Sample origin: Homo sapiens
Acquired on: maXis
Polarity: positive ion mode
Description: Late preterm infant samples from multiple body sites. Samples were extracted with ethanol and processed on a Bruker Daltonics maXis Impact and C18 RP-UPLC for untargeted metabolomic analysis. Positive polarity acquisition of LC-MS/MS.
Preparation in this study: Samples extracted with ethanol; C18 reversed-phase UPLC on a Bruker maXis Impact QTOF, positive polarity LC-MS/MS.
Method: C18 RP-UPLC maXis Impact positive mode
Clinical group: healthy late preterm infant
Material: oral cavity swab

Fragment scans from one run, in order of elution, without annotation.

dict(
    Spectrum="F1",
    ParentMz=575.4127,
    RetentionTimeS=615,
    peak_list=[(575.4144, 100.0), (117.0908, 41.1), (108.0855, 35.9), (447.2937, 27.5), (175.1348, 25.5), (137.1054, 25.0), (337.1017, 24.8), (99.0812, 24.5), (87.0437, 23.8), (115.0758, 23.5), (389.2536, 22.8), (505.3262, 20.1), (166.1253, 19.8), (563.3730, 19.2), (233.1777, 19.1), (157.1219, 18.0), (331.2082, 14.3), (387.2350, 13.2), (365.1381, 12.8), (291.2170, 10.9), (564.3798, 10.5), (186.1261, 10.1)]
)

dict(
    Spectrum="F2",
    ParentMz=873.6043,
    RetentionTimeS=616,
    peak_list=[(873.6041, 100.0), (505.3343, 8.1), (621.4202, 7.5), (447.2929, 7.2), (679.4595, 7.2), (117.0914, 6.6), (563.3761, 6.5), (389.2526, 6.2), (175.1328, 5.0), (186.1239, 4.5), (737.5040, 4.4), (233.1742, 4.2), (157.1050, 3.8), (157.1221, 3.8), (795.5445, 3.6), (853.5853, 3.5), (215.1457, 3.4), (115.0752, 3.0), (99.0812, 3.0), (738.5034, 2.4), (506.3386, 2.2), (273.1880, 2.2)]
)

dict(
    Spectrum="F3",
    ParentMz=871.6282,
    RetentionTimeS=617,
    peak_list=[(621.4185, 100.0), (117.0911, 98.6), (447.2935, 97.7), (679.4617, 93.4), (563.3761, 93.0), (175.1331, 92.7), (505.3342, 92.5), (737.5018, 82.9), (389.2528, 64.8), (795.5454, 63.9), (233.1750, 60.5), (157.1224, 57.9), (186.1250, 56.3), (157.1044, 46.7), (99.0812, 45.6), (215.1471, 39.8), (853.5878, 38.0), (115.0756, 37.7), (622.4200, 34.1), (564.3852, 32.2), (680.4668, 32.0), (738.5081, 28.3)]
)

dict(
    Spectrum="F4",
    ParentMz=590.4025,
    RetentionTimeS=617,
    peak_list=[(590.4004, 100.0), (249.0625, 8.4), (447.2932, 8.1), (174.0737, 7.9), (232.1146, 7.2), (563.3781, 6.0), (389.2505, 5.8), (505.3318, 5.8), (203.0922, 5.6), (247.0480, 4.7), (233.1126, 4.5), (251.0585, 4.1), (365.1461, 3.7), (175.0700, 3.6), (423.1888, 3.5), (481.2296, 3.4), (539.2703, 3.4), (117.0907, 3.3), (331.2080, 3.3), (209.0313, 3.2), (99.0809, 3.1), (204.0925, 2.9)]
)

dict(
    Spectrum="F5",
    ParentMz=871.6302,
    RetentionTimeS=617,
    peak_list=[(621.4175, 100.0), (563.3772, 100.0), (117.0917, 97.2), (447.2935, 95.5), (679.4595, 93.5), (505.3339, 90.4), (175.1331, 77.8), (737.5028, 70.7), (186.1245, 65.4), (389.2518, 62.1), (795.5443, 60.1), (157.1215, 59.9), (233.1754, 55.7), (157.1049, 55.2), (853.5844, 48.0), (99.0807, 42.6), (622.4213, 38.7), (215.1466, 33.5), (564.3795, 30.1), (115.0762, 29.7), (796.5442, 27.0), (680.4628, 26.4)]
)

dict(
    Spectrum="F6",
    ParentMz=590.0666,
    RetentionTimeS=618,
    peak_list=[(590.0674, 100.0), (174.0730, 9.5), (203.0941, 8.0), (232.1142, 7.3), (447.2943, 7.2), (249.0641, 6.9), (563.3773, 5.7), (389.2499, 5.7), (307.1036, 5.5), (505.3345, 5.3), (175.0691, 4.8), (209.0312, 4.6), (117.0907, 4.4), (365.1461, 3.8), (247.0456, 3.7), (380.2494, 3.7), (261.1373, 3.6), (233.1115, 3.3), (481.2349, 3.3), (251.0591, 3.1), (155.0798, 2.9), (99.0806, 2.9)]
)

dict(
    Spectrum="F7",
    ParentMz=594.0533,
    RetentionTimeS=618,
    peak_list=[(590.7364, 100.0), (591.0692, 49.6), (174.0736, 34.5), (249.0639, 31.7), (590.4018, 27.0), (203.0928, 20.8), (307.1034, 19.8), (591.4012, 18.3), (423.1879, 18.2), (232.1170, 16.8), (365.1479, 16.4), (247.0499, 15.8), (447.2952, 15.7), (505.3371, 13.2), (209.0327, 12.9), (539.2723, 12.0), (261.1362, 11.6), (563.3742, 11.5), (305.0930, 11.3), (481.2280, 10.8), (389.2502, 10.6), (251.0566, 10.0)]
)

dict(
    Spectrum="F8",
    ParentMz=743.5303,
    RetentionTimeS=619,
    peak_list=[(117.0914, 100.0), (438.2878, 87.8), (737.5035, 84.0), (447.2938, 80.9), (409.2677, 79.4), (621.4171, 74.7), (389.2520, 72.1), (380.2449, 69.5), (467.3118, 68.0), (505.3356, 66.9), (679.4603, 65.0), (496.3309, 64.2), (175.1335, 61.5), (563.3749, 57.4), (554.3727, 50.3), (467.8123, 50.0), (525.3480, 49.6), (438.7864, 46.8), (233.1755, 44.4), (496.8309, 42.0), (186.1240, 38.5), (554.8728, 36.7)]
)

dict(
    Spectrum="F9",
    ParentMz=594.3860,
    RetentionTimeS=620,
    peak_list=[(591.0712, 100.0), (247.0471, 53.5), (174.0730, 53.1), (249.0636, 46.5), (590.7375, 40.7), (307.1062, 35.7), (175.0702, 33.0), (209.0332, 32.8), (447.2953, 32.5), (563.3787, 31.6), (591.4067, 30.6), (203.0932, 26.5), (481.2341, 24.5), (423.1881, 24.5), (232.1159, 22.9), (505.3391, 22.3), (365.1479, 21.6), (207.0167, 21.5), (389.2521, 20.3), (261.1368, 20.0), (183.0785, 17.1), (305.0876, 16.5)]
)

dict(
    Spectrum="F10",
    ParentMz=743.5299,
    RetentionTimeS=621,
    peak_list=[(117.0911, 100.0), (438.2891, 91.5), (737.5011, 89.1), (409.2694, 79.0), (447.2921, 77.8), (496.3324, 72.8), (467.3118, 69.5), (505.3340, 68.4), (679.4596, 67.2), (380.2461, 63.0), (175.1327, 62.4), (621.4194, 61.9), (389.2501, 61.6), (467.8129, 57.3), (563.3757, 56.2), (525.3543, 52.6), (186.1250, 50.6), (554.3709, 47.8), (438.7881, 47.6), (409.7685, 47.1), (496.8296, 44.2), (157.1225, 40.7)]
)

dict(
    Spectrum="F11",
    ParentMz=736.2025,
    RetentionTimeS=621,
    peak_list=[(467.3114, 100.0), (438.2899, 98.5), (447.2929, 95.9), (409.2680, 95.8), (117.0908, 88.1), (175.1336, 78.3), (505.3372, 77.0), (496.3288, 65.7), (563.3757, 64.4), (389.2506, 64.1), (525.3506, 62.3), (380.2477, 51.9), (467.8129, 51.3), (186.1251, 51.0), (679.4620, 49.9), (621.4186, 47.6), (496.8334, 47.3), (233.1753, 47.0), (157.1233, 42.0), (554.3724, 39.7), (525.8585, 38.9), (380.7499, 36.9)]
)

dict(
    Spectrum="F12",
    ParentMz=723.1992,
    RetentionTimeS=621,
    peak_list=[(117.0909, 100.0), (175.1329, 69.1), (87.0438, 37.7), (115.0748, 35.1), (157.1224, 34.7), (233.1733, 31.5), (108.0858, 27.7), (99.0798, 22.8), (291.2187, 11.8), (137.1063, 10.4), (101.0999, 8.5), (365.1380, 7.1), (719.9941, 6.1), (97.0620, 6.0), (118.0937, 5.4)]
)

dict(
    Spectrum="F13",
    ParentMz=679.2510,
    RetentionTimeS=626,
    peak_list=[(365.1363, 100.0), (337.1056, 44.6), (366.1379, 22.4), (338.1096, 10.4), (664.6238, 6.1), (280.2633, 4.7), (262.2530, 3.3), (298.2745, 3.1)]
)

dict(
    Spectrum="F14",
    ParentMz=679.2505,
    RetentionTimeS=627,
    peak_list=[(365.1361, 100.0), (337.1057, 48.5), (366.1394, 20.8), (338.1085, 8.0), (280.2631, 6.4), (664.6230, 4.3), (367.1408, 3.4)]
)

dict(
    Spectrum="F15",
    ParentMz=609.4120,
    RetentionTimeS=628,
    peak_list=[(609.4143, 100.0), (203.0935, 8.0), (447.2950, 7.8), (174.0706, 6.7), (232.1126, 6.7), (563.3732, 5.5), (438.2931, 5.5), (505.3338, 5.0), (155.0790, 4.1), (261.1344, 4.1), (389.2488, 4.0), (204.0914, 3.9), (249.0623, 3.8), (467.3116, 3.7), (539.2739, 3.2), (175.1329, 3.1), (117.0914, 3.0), (365.1462, 2.9), (409.2689, 2.9), (115.0755, 2.8), (371.2438, 2.8), (307.1055, 2.8)]
)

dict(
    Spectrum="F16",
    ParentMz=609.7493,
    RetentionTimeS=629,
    peak_list=[(609.7481, 100.0), (447.2925, 10.8), (389.2517, 7.2), (174.0727, 6.9), (232.1141, 6.9), (505.3366, 6.8), (249.0619, 6.6), (563.3776, 6.3), (203.0933, 6.0), (117.0914, 4.4), (261.1370, 4.1), (209.0330, 3.9), (438.2886, 3.6), (496.3284, 3.5), (365.1450, 3.5), (423.1920, 3.4), (251.0580, 3.0), (313.1992, 2.8), (233.1139, 2.8), (175.1327, 2.8), (467.3133, 2.7), (539.2777, 2.7)]
)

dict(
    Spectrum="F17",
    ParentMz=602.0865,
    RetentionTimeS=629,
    peak_list=[(447.2926, 100.0), (505.3349, 79.5), (389.2511, 75.0), (117.0900, 54.1), (409.2680, 53.5), (438.2903, 53.1), (380.2468, 41.8), (563.3755, 41.4), (467.3089, 41.3), (175.1330, 37.7), (115.0752, 30.6), (351.2249, 30.6), (313.1959, 29.4), (331.2103, 28.0), (467.8087, 28.0), (203.0900, 25.8), (380.7445, 25.7), (409.7690, 24.7), (496.3303, 24.1), (525.3505, 22.1), (233.1747, 22.0), (438.7864, 21.9)]
)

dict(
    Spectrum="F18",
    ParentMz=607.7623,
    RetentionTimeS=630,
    peak_list=[(447.2917, 100.0), (232.1140, 90.3), (174.0732, 84.9), (203.0937, 81.4), (389.2491, 81.2), (563.3774, 81.2), (505.3307, 78.3), (155.0780, 67.6), (261.1335, 56.1), (175.1310, 53.1), (313.1962, 48.6), (467.3097, 46.1), (409.2641, 42.8), (175.0718, 41.8), (249.0642, 38.2), (117.0917, 36.8), (380.2462, 33.9), (409.7695, 32.2), (331.2084, 29.9), (496.3307, 28.7), (467.8123, 26.2), (351.2250, 25.8)]
)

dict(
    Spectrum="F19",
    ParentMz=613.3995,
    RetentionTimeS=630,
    peak_list=[(610.0831, 100.0), (610.4187, 65.8), (609.7472, 42.7), (174.0724, 25.3), (610.7535, 24.2), (249.0630, 22.0), (307.1036, 15.5), (365.1468, 15.3), (232.1146, 15.2), (203.0929, 13.6), (563.3776, 12.7), (247.0485, 11.9), (447.2930, 11.7), (505.3334, 11.3), (305.0907, 11.1), (209.0314, 10.8), (204.0904, 9.8), (261.1347, 8.8), (481.2311, 8.3), (155.0775, 8.3), (539.2712, 7.9), (251.0598, 7.6)]
)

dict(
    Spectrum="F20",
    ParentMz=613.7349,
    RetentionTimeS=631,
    peak_list=[(610.4182, 100.0), (610.0828, 55.3), (174.0735, 49.2), (610.7512, 41.8), (249.0621, 39.6), (203.0940, 34.7), (365.1425, 28.7), (307.1045, 28.4), (232.1133, 25.8), (563.3724, 25.1), (423.1866, 24.2), (505.3347, 22.5), (209.0326, 21.6), (539.2740, 21.3), (247.0464, 21.2), (175.0695, 20.5), (251.0598, 19.8), (481.2283, 18.8), (447.2966, 17.3), (261.1369, 17.2), (389.2523, 16.1), (233.1134, 15.3)]
)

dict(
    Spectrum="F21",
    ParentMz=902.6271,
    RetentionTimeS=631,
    peak_list=[(902.6260, 100.0), (563.3760, 9.1), (621.4226, 8.3), (679.4604, 8.0), (447.2925, 7.3), (117.0916, 7.2), (505.3372, 6.9), (389.2519, 6.0), (186.1247, 5.9), (737.5048, 5.6), (175.1337, 5.2), (795.5421, 4.9), (157.1233, 4.3), (853.5845, 4.2), (157.1041, 3.9), (99.0808, 3.4), (233.1742, 3.4), (115.0751, 3.0), (622.4197, 2.9), (244.1677, 2.7), (796.5529, 2.7), (506.3375, 2.6)]
)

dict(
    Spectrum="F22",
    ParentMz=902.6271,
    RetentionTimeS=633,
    peak_list=[(902.6262, 100.0), (679.4627, 8.7), (447.2920, 8.3), (117.0915, 7.4), (621.4182, 7.3), (737.5053, 7.3), (563.3778, 7.2), (505.3351, 7.2), (175.1334, 5.6), (795.5448, 5.2), (215.1468, 4.9), (157.1217, 4.7), (389.2527, 4.6), (157.1054, 4.5), (853.5862, 4.3), (99.0808, 3.9), (738.5024, 3.7), (186.1246, 3.7), (233.1762, 3.6), (564.3812, 2.9), (273.1888, 2.9), (796.5407, 2.7)]
)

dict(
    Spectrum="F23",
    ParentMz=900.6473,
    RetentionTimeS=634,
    peak_list=[(117.0918, 100.0), (175.1326, 88.7), (679.4593, 87.0), (505.3349, 78.2), (447.2931, 76.2), (621.4200, 73.9), (737.5033, 68.0), (563.3789, 62.5), (157.1222, 57.4), (233.1756, 57.0), (186.1242, 47.9), (795.5469, 47.1), (389.2541, 45.9), (157.1046, 42.1), (853.5846, 40.0), (115.0751, 36.5), (99.0806, 34.4), (738.5115, 29.7), (331.2117, 27.7), (215.1473, 26.0), (313.1994, 24.6), (796.5463, 24.0)]
)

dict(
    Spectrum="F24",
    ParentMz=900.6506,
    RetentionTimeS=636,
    peak_list=[(175.1334, 100.0), (679.4594, 75.9), (505.3376, 72.0), (117.0911, 63.1), (447.2924, 62.4), (621.4161, 62.4), (563.3763, 61.5), (389.2544, 56.4), (186.1257, 52.2), (737.5040, 51.1), (157.1220, 45.1), (795.5496, 45.0), (233.1738, 40.3), (115.0750, 34.5), (853.5919, 33.4), (448.2993, 32.2), (215.1473, 31.4), (622.4202, 29.1), (99.0817, 25.0), (157.1031, 25.0), (291.2155, 21.9), (680.4695, 21.9)]
)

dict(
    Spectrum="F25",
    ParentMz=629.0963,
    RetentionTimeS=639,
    peak_list=[(629.0969, 100.0), (447.2925, 10.5), (563.3790, 7.8), (621.4189, 7.8), (389.2519, 7.6), (505.3372, 6.7), (467.3118, 6.6), (496.3297, 5.7), (115.0758, 4.8), (380.2429, 4.6), (249.0625, 4.5), (409.2695, 4.4), (174.0737, 4.4), (247.0466, 4.2), (313.1967, 4.0), (331.2076, 3.8), (503.3202, 3.7), (467.8094, 3.7), (209.0309, 3.6), (117.0915, 3.5), (438.7903, 3.4), (622.4218, 3.3)]
)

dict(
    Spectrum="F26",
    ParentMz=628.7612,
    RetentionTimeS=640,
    peak_list=[(628.7617, 100.0), (447.2918, 7.6), (621.4194, 7.6), (505.3352, 6.9), (389.2480, 6.9), (174.0713, 6.1), (117.0912, 6.0), (409.2717, 5.9), (203.0941, 5.5), (175.1335, 4.4), (563.3774, 4.4), (249.0650, 3.9), (115.0754, 3.9), (467.3110, 3.7), (261.1366, 3.6), (313.1976, 3.6), (438.2898, 3.5), (232.1145, 3.4), (496.3260, 3.1), (438.7905, 3.0), (317.1741, 2.7), (155.0785, 2.6)]
)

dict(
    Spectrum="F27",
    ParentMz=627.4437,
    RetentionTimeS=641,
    peak_list=[(447.2924, 100.0), (624.0305, 81.9), (505.3372, 78.4), (563.3770, 59.4), (232.1128, 59.3), (621.4175, 58.1), (203.0942, 55.3), (389.2510, 54.9), (467.3143, 52.8), (117.0907, 49.0), (409.2691, 44.9), (175.1326, 41.9), (155.0790, 37.8), (380.2480, 35.4), (445.2803, 35.1), (115.0748, 33.2), (438.2892, 32.7), (622.4175, 32.0), (351.2264, 31.5), (317.1725, 30.1), (174.0730, 29.9), (496.8303, 29.6)]
)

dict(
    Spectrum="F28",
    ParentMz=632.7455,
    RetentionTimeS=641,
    peak_list=[(629.4327, 100.0), (629.7639, 70.8), (629.0956, 43.6), (630.1034, 19.1), (249.0647, 12.4), (174.0706, 11.8), (505.3396, 11.5), (203.0913, 11.1), (628.7598, 9.9), (621.4187, 9.9), (307.1043, 9.6), (481.2318, 9.5), (261.1337, 8.1), (247.0443, 7.8), (155.0781, 7.6), (232.1138, 7.3), (365.1419, 7.2), (539.2682, 6.8), (209.0307, 6.0), (597.3210, 6.0), (423.1905, 5.7), (447.2971, 5.7)]
)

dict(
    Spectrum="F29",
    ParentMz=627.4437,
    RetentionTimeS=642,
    peak_list=[(447.2933, 100.0), (505.3361, 86.0), (621.4197, 86.0), (117.0904, 74.3), (389.2510, 73.0), (563.3772, 71.8), (174.0722, 68.3), (624.0322, 66.7), (380.2467, 58.3), (438.2917, 57.7), (409.2651, 56.3), (467.3097, 54.6), (203.0937, 46.1), (496.3253, 36.9), (155.0780, 34.7), (175.1340, 34.7), (232.1170, 33.5), (438.7892, 33.5), (186.1236, 32.8), (622.4202, 31.5), (371.2413, 30.9), (249.0632, 30.3)]
)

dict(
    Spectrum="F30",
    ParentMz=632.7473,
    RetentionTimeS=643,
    peak_list=[(629.4306, 100.0), (629.7664, 63.9), (629.0953, 60.0), (630.1020, 17.1), (203.0944, 14.7), (174.0727, 14.2), (621.4186, 12.6), (365.1471, 11.2), (249.0617, 10.9), (563.3790, 8.9), (209.0317, 8.7), (175.0704, 8.2), (505.3316, 8.1), (423.1904, 7.7), (247.0468, 7.5), (232.1135, 7.3), (307.1034, 7.3), (539.2737, 7.2), (630.4346, 7.0), (597.3124, 6.4), (481.2313, 6.3), (261.1363, 6.2)]
)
